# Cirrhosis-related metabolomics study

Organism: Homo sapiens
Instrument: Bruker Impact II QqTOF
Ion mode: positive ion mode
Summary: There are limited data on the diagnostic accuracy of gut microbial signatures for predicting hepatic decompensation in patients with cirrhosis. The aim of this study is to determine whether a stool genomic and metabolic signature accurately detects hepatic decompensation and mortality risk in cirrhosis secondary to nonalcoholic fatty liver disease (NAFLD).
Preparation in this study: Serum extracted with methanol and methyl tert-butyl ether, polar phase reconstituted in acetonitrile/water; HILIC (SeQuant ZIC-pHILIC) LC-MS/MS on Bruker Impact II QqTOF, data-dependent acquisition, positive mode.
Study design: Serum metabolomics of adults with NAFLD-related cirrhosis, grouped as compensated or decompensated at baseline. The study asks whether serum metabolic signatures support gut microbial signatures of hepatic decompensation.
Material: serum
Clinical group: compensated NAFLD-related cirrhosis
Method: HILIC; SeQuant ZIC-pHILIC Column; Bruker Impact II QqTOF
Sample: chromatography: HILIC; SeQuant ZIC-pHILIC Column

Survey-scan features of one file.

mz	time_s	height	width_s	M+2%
359.316	1881	1.0e3	38	-
239.149	1881	9.1e2	6	-
315.233	1881	7.5e2	4	-
130.066	1881	7.1e2	31	-
241.215	1881	3.9e2	6	-
154.062	1884	5.4e2	8	-
137.072	1884	5.1e2	14	-
391.284	1884	5.0e2	17	-
403.093	1885	1.3e3	85	-
329.210	1885	4.7e2	5	-
147.114	1886	6.2e2	35	-
137.072	1887	5.1e2	14	-
723.937	1888	6.6e2	107	-
124.088	1889	5.9e2	18	-
200.166	1889	5.0e2	12	-
561.316	1889	4.4e2	15	-
345.205	1891	6.6e2	34	-
199.168	1891	5.2e2	9	-
181.122	1891	4.8e2	7	-
382.082	1894	5.6e2	17	-
227.200	1894	5.2e2	9	-
141.114	1894	6.8e2	37	-
420.332	1895	6.4e2	37	-
244.190	1895	6.2e2	33	-
269.212	1895	8.9e2	27	-
314.271	1896	7.3e2	18	-
101.060	1896	6.7e2	15	-
136.062	1896	5.6e2	3	-
664.461	1896	4.4e2	9	-
145.134	1898	7.4e2	29	-
89.060	1898	5.3e2	7	-
134.083	1898	4.0e2	8	-
163.133	1898	5.2e2	12	-
185.155	1898	4.8e2	9	-
185.118	1898	4.4e2	8	-
339.343	1899	7.9e2	18	-
286.237	1899	4.6e2	9	-
229.199	1901	6.8e2	44	-
89.071	1901	5.5e2	14	-
159.066	1904	5.3e2	34	-
200.164	1904	5.1e2	15	-
211.169	1904	6.8e2	78	-
241.217	1904	6.7e2	44	-
102.128	1906	6.8e2	9	-
153.067	1908	7.2e2	49	-
163.134	1908	5.6e2	9	-
682.487	1908	4.2e2	14	-
205.086	1911	9.0e2	34	-
113.060	1911	8.4e2	51	-
213.149	1911	7.8e2	33	-
240.052	1911	6.1e2	17	-
388.254	1911	5.5e2	8	-
115.072	1911	7.2e2	52	-
664.458	1911	6.6e2	9	-
127.076	1911	4.4e2	8	-
199.096	1912	6.1e2	11	-
109.102	1912	4.1e2	9	-
402.110	1912	3.3e2	8	-
300.253	1913	6.7e2	15	-
152.084	1913	5.2e2	5	-
227.200	1913	4.7e2	11	-
241.180	1914	7.0e2	29	-
663.458	1915	9.0e2	15	-
251.184	1915	6.2e2	10	-
345.205	1915	4.4e2	5	-
329.210	1917	5.9e2	19	-
342.301	1917	5.5e2	10	-
286.238	1917	4.8e2	16	-
432.278	1919	4.5e2	8	-
255.196	1919	8.2e2	32	-
117.092	1919	4.4e2	11	-
296.117	1919	3.5e2	8	-
155.108	1920	7.9e2	38	-
159.066	1920	5.3e2	9	-
200.165	1921	5.9e2	15	-
141.092	1922	5.9e2	6	-
185.117	1922	5.1e2	10	-
311.200	1923	1.5e3	48	-
328.284	1923	4.3e2	6	-
340.035	1924	7.1e2	38	-
328.319	1924	5.2e2	8	-
272.223	1924	4.7e2	10	-
312.296	1924	4.2e2	14	-
141.115	1925	7.3e2	21	-
628.377	1925	7.4e2	63	-
251.989	1925	7.0e2	42	-
344.228	1925	6.6e2	26	-
227.165	1925	6.2e2	44	-
433.243	1927	8.3e2	130	-
561.313	1927	6.3e2	18	-
159.065	1927	6.0e2	19	-
136.050	1927	5.2e2	6	-
171.138	1927	3.5e2	15	-
229.199	1928	8.0e2	15	-
382.082	1928	7.4e2	35	-
325.275	1928	7.4e2	7	-
391.286	1928	5.1e2	16	-
296.115	1929	3.8e2	9	-
295.263	1931	5.1e2	6	-
162.077	1931	5.5e2	10	-
